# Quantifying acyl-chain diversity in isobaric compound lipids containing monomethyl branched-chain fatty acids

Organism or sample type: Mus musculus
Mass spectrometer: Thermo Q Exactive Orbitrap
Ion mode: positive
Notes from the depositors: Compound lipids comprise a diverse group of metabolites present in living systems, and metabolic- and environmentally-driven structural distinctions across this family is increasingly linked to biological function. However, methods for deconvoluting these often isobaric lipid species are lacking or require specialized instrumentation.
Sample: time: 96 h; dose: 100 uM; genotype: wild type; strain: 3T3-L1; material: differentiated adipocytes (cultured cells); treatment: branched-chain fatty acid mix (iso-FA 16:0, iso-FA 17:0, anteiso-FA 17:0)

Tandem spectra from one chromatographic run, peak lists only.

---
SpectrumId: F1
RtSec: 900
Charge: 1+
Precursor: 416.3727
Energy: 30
mzs: [54.6641, 56.6284, 57.6714, 60.2691, 79.4752, 88.2116, 101.5856, 142.6345, 173.2166, 247.0198]
intensities: [68, 66, 74, 72, 82, 78, 87, 78, 100, 80]

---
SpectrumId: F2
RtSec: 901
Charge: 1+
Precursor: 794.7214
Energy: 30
mzs: [71.0854, 92.0079, 177.8159, 227.1450, 420.9179]
intensities: [78, 100, 89, 92, 91]

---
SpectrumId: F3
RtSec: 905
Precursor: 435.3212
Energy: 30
mzs: [121.1239, 210.2537, 356.0526, 408.8922]
intensities: [91, 88, 100, 100]

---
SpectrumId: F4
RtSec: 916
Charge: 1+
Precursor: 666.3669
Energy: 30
mzs: [69.9034, 110.0450, 121.1260, 223.0522, 231.1683, 420.9866, 509.1850, 621.3077, 641.9844]
intensities: [29, 32, 36, 58, 31, 39, 62, 100, 38]

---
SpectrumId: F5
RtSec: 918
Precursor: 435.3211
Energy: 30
mzs: [129.9992, 234.0107, 263.1334, 326.8400]
intensities: [75, 100, 90, 96]

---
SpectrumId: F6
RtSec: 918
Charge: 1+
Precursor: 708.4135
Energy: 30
mzs: [74.8947, 88.1118, 104.0238, 110.0403, 130.0423]
intensities: [5, 100, 4, 4, 4]

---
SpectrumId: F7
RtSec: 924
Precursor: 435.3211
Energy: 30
mzs: [78.0972, 82.9333, 92.0104, 143.9846, 290.9876, 296.6814, 346.7688]
intensities: [72, 74, 83, 100, 88, 89, 90]

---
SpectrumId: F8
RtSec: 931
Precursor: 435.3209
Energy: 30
mzs: [55.8940, 84.0295, 109.8499, 149.0232, 327.8090, 401.1781, 432.3832]
intensities: [41, 46, 60, 100, 51, 57, 68]

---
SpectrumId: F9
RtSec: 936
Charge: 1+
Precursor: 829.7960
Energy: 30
mzs: [91.0430, 92.0070, 92.0130, 211.1732, 232.7916, 269.1475, 274.8892, 643.6397, 658.0955, 662.6490]
intensities: [39, 100, 72, 42, 43, 41, 51, 46, 53, 51]

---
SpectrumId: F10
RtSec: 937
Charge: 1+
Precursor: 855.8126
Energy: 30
mzs: [70.0769, 92.0098, 127.0881, 127.0981, 528.0957, 529.1554]
intensities: [19, 100, 20, 19, 23, 24]

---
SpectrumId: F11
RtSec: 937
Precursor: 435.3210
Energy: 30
mzs: [52.2677, 52.5296, 69.1495, 88.6266, 89.2211, 92.0087, 102.1174, 205.2108, 262.6912]
intensities: [67, 64, 84, 83, 75, 100, 90, 89, 89]

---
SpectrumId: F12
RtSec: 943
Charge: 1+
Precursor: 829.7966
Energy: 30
mzs: [66.0509, 92.0090, 120.9900, 168.0364, 300.0886, 333.9167, 459.3729, 538.7097, 549.4827, 603.6084]
intensities: [29, 100, 29, 30, 35, 27, 32, 33, 32, 31]

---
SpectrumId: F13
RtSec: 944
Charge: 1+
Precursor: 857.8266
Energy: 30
mzs: [60.0236, 88.9690, 92.0070, 92.0129, 271.8090, 363.3124, 379.4502, 420.1812, 525.1608]
intensities: [47, 50, 95, 100, 52, 57, 62, 67, 56]

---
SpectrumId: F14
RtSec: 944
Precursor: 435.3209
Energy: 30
mzs: [92.0116, 112.0714, 271.7366, 309.3594]
intensities: [95, 72, 100, 82]

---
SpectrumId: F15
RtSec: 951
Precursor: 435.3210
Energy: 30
mzs: [56.2425, 65.7369, 66.8521, 67.2767, 90.2304, 92.0099, 99.7540, 125.4228, 149.0237, 179.3528, 215.3016, 221.7182, 266.3594]
intensities: [18, 21, 23, 20, 30, 100, 25, 24, 30, 22, 25, 23, 27]

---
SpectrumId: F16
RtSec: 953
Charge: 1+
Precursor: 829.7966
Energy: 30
mzs: [75.9410, 92.0091, 102.8877, 134.8478, 246.8760, 456.9010, 696.7436]
intensities: [69, 83, 71, 80, 77, 100, 91]

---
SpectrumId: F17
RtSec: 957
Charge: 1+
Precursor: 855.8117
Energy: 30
mzs: [203.3073, 217.0123, 461.8020]
intensities: [89, 100, 93]

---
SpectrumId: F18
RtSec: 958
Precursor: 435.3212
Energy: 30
mzs: [56.8855, 58.2986, 77.7689, 89.7780, 92.0098, 107.4085, 163.1336, 233.4632]
intensities: [59, 65, 62, 78, 100, 66, 86, 75]

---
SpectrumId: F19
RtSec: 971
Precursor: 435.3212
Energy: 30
mzs: [121.0966, 209.0190, 272.3185, 395.4828]
intensities: [81, 96, 93, 100]

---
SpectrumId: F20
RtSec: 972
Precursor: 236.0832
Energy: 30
mzs: [54.1759, 59.6968, 63.9682, 73.8181, 77.7384, 102.5658, 102.7288, 147.7416, 172.4619, 214.9519, 236.0834]
intensities: [6, 7, 7, 10, 9, 11, 8, 8, 9, 9, 100]

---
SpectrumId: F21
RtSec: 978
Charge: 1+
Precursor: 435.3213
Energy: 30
mzs: [56.0306, 62.4704, 92.0116, 94.4152, 109.3679, 151.7239, 169.6357, 214.6528, 303.4012, 433.2807]
intensities: [63, 69, 85, 73, 72, 81, 85, 92, 92, 100]

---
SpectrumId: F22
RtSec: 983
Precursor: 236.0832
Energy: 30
mzs: [53.7221, 57.3314, 59.3163, 60.3247, 67.4068, 74.1995, 92.0111, 102.7342, 106.2515, 108.5943, 236.0833]
intensities: [6, 6, 6, 6, 6, 7, 7, 8, 7, 7, 100]

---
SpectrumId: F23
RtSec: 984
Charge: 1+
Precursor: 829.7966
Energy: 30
mzs: [70.9290, 90.9521, 92.0062, 92.0111, 146.9455, 300.8785, 521.4085]
intensities: [79, 77, 93, 84, 83, 80, 100]

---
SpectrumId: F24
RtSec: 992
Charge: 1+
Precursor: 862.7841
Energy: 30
mzs: [215.8958, 258.8759, 409.9147, 566.2803, 629.5188, 655.0294]
intensities: [86, 88, 99, 100, 85, 88]

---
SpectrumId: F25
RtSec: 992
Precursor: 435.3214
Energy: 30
mzs: [54.0131, 134.0102, 336.8755, 352.4096, 395.4487]
intensities: [75, 81, 90, 85, 100]

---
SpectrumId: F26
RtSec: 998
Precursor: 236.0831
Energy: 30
mzs: [51.9139, 88.8753, 92.0092, 143.9796, 154.8330, 215.2716, 236.0835]
intensities: [6, 6, 10, 7, 7, 7, 100]

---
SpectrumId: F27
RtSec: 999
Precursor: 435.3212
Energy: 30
mzs: [78.1050, 92.0092, 132.8597, 427.7243]
intensities: [67, 100, 70, 94]

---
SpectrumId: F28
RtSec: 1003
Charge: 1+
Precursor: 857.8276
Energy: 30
mzs: [92.0090, 265.8900, 400.2980, 605.8380, 723.3364]
intensities: [100, 76, 89, 85, 90]

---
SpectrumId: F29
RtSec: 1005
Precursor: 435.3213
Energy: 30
mzs: [88.9031, 92.0079, 147.1660, 147.8323, 433.4264]
intensities: [35, 100, 32, 39, 40]

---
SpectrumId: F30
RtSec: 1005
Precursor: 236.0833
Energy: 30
mzs: [66.9061, 92.0092, 163.1344, 236.0834]
intensities: [6, 7, 6, 100]

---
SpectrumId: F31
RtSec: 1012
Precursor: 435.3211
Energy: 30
mzs: [90.8653, 190.9441, 204.2030, 212.0988, 378.8447, 391.1419]
intensities: [69, 79, 86, 76, 94, 100]

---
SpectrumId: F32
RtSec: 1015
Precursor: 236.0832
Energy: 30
mzs: [70.9596, 152.9239, 168.0793, 236.0830]
intensities: [5, 7, 7, 100]

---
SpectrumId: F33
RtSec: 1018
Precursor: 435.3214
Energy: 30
mzs: [55.0462, 88.8960, 92.0072, 92.0133, 149.0238, 178.1517, 183.0302, 204.0201, 321.3434]
intensities: [33, 43, 100, 60, 46, 44, 47, 47, 45]

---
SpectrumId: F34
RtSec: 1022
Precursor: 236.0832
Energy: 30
mzs: [54.0091, 92.0112, 114.9330, 116.9490, 123.9716, 180.8335, 236.0834]
intensities: [5, 5, 6, 6, 5, 5, 100]

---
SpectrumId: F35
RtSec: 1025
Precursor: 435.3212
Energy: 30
mzs: [54.5901, 54.8826, 55.0176, 64.5021, 64.5357, 71.2918, 92.0100, 126.7719, 159.4111, 162.7676, 174.5077, 272.4995, 341.1373]
intensities: [56, 57, 52, 57, 54, 60, 100, 70, 78, 66, 72, 81, 72]

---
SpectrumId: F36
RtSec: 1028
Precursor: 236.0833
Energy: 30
mzs: [75.0017, 85.0572, 114.0667, 236.0831]
intensities: [8, 6, 8, 100]

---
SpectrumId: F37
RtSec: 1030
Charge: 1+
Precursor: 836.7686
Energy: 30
mzs: [58.9079, 90.0229, 92.0117, 110.8406, 149.8226, 167.9578, 300.1197, 463.0552, 470.6924, 691.1527, 817.8210]
intensities: [22, 28, 100, 25, 25, 25, 29, 30, 30, 34, 37]

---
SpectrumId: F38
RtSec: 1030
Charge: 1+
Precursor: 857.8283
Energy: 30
mzs: [74.0650, 92.0108, 133.0154, 242.7799, 345.0892, 352.4010, 355.3528]
intensities: [62, 100, 65, 74, 76, 95, 69]

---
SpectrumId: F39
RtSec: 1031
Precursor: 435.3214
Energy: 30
mzs: [116.9736, 135.1695, 149.0738, 331.0647]
intensities: [93, 98, 100, 100]

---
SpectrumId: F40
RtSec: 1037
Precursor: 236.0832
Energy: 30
mzs: [56.9134, 73.9705, 120.8481, 236.0826]
intensities: [5, 5, 6, 100]

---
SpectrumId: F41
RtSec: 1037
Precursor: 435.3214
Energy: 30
mzs: [57.0700, 59.0326, 105.1077, 344.8424]
intensities: [90, 70, 78, 100]

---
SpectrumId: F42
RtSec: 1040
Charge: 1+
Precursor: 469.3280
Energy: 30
mzs: [59.1458, 60.1654, 62.7835, 63.5328, 88.7753, 95.4886, 128.6613, 182.7254, 189.2495, 199.4285, 228.1547, 277.4416, 307.6884, 393.5235, 469.3245]
intensities: [7, 8, 7, 7, 9, 8, 8, 9, 9, 8, 10, 11, 9, 10, 100]

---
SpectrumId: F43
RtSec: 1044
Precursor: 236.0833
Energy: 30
mzs: [59.1752, 59.7668, 102.3605, 236.0833]
intensities: [5, 6, 6, 100]

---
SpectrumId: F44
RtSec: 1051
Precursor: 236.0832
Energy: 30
mzs: [53.9357, 61.0673, 92.0109, 153.0335, 236.0834]
intensities: [5, 5, 8, 6, 100]

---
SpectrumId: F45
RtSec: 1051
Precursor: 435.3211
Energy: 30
mzs: [72.9766, 92.0087, 127.0545, 177.2240, 290.8752, 311.8189]
intensities: [71, 85, 73, 100, 95, 90]

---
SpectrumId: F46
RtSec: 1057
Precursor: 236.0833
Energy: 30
mzs: [64.7220, 125.9505, 168.7844, 173.1840, 179.3497, 201.7212, 216.3360, 236.0833]
intensities: [6, 7, 8, 7, 8, 6, 7, 100]

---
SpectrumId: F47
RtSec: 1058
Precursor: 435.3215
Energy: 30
mzs: [92.0070, 92.0130, 95.0616, 118.0270, 138.8189, 140.0999, 149.0229, 174.8690, 313.7451]
intensities: [100, 85, 42, 46, 46, 54, 57, 45, 49]

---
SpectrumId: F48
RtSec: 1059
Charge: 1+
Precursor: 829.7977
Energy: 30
mzs: [59.0018, 64.0313, 81.0695, 92.0083, 484.1040, 507.8628, 536.1976, 556.5291, 558.5507, 682.3946]
intensities: [19, 20, 25, 100, 29, 26, 28, 33, 53, 28]

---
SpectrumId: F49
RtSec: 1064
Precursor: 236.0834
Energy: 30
mzs: [70.9470, 86.0794, 92.0072, 92.0120, 120.0636, 132.9978, 172.1767, 188.9320, 197.9370, 216.9669, 236.0834]
intensities: [6, 6, 11, 21, 7, 7, 7, 7, 7, 7, 100]

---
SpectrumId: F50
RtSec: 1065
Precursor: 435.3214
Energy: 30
mzs: [52.9156, 92.0080, 134.9822, 220.7690, 406.1461]
intensities: [59, 100, 98, 87, 85]

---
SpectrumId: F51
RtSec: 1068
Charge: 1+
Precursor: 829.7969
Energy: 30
mzs: [69.9165, 70.9962, 90.9643, 92.0104, 112.8929, 118.8339, 312.0709, 327.9105, 333.9302, 342.1795, 600.2275, 658.5649, 773.6359]
intensities: [24, 22, 25, 100, 24, 23, 25, 25, 29, 24, 33, 29, 30]

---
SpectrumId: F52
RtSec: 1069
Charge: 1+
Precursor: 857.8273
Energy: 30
mzs: [92.0108, 139.1608, 289.9498, 424.4687]
intensities: [100, 46, 55, 58]

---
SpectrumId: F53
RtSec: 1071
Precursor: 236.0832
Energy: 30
mzs: [71.1362, 79.2748, 127.1850, 168.4461, 184.4119, 236.0832]
intensities: [6, 5, 7, 6, 7, 100]

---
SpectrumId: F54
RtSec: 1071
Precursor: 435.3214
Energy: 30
mzs: [270.9099, 325.1660, 414.0065, 422.1527]
intensities: [86, 99, 93, 100]

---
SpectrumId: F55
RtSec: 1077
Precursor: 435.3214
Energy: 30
mzs: [61.5370, 67.6087, 88.1990, 98.9841, 122.7366, 145.6824, 206.0641, 435.3237]
intensities: [32, 32, 33, 58, 41, 41, 37, 100]

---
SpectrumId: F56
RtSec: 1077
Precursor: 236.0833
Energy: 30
mzs: [91.0521, 92.0087, 217.8421, 236.0833]
intensities: [5, 12, 7, 100]

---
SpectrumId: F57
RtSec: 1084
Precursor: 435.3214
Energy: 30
mzs: [54.8304, 63.5365, 65.4104, 68.1507, 122.0173, 124.8098, 129.5204, 184.4978, 186.4113, 186.6510, 186.8371, 204.1061]
intensities: [80, 85, 90, 81, 99, 92, 93, 91, 90, 100, 96, 98]

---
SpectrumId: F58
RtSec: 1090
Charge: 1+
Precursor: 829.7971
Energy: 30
mzs: [70.9614, 76.9597, 92.0113, 209.0560]
intensities: [75, 78, 100, 81]

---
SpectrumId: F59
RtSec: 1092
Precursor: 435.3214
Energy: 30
mzs: [75.5788, 80.2749, 85.6069, 109.6078, 147.0712, 160.2776, 211.6825, 273.5520, 427.1410]
intensities: [77, 87, 77, 84, 100, 86, 92, 89, 94]

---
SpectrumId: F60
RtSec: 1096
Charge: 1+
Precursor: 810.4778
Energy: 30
mzs: [62.9987, 86.0962, 92.0069, 92.0128, 145.0192, 146.9816, 232.9347, 355.9725, 362.2424, 409.4186, 547.4705, 569.4500, 693.4425, 752.5130]
intensities: [14, 51, 21, 35, 17, 100, 16, 19, 14, 16, 22, 49, 35, 27]

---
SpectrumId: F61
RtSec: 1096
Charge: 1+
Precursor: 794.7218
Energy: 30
mzs: [74.0882, 184.0730, 272.7462, 306.7955]
intensities: [40, 100, 43, 48]

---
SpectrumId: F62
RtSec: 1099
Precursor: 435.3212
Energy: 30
mzs: [77.0956, 89.0169, 312.8040, 392.3124]
intensities: [80, 91, 97, 100]

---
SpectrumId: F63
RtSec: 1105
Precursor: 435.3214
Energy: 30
mzs: [92.0107, 173.8101, 181.9373, 238.0756, 328.8983]
intensities: [94, 96, 96, 100, 88]
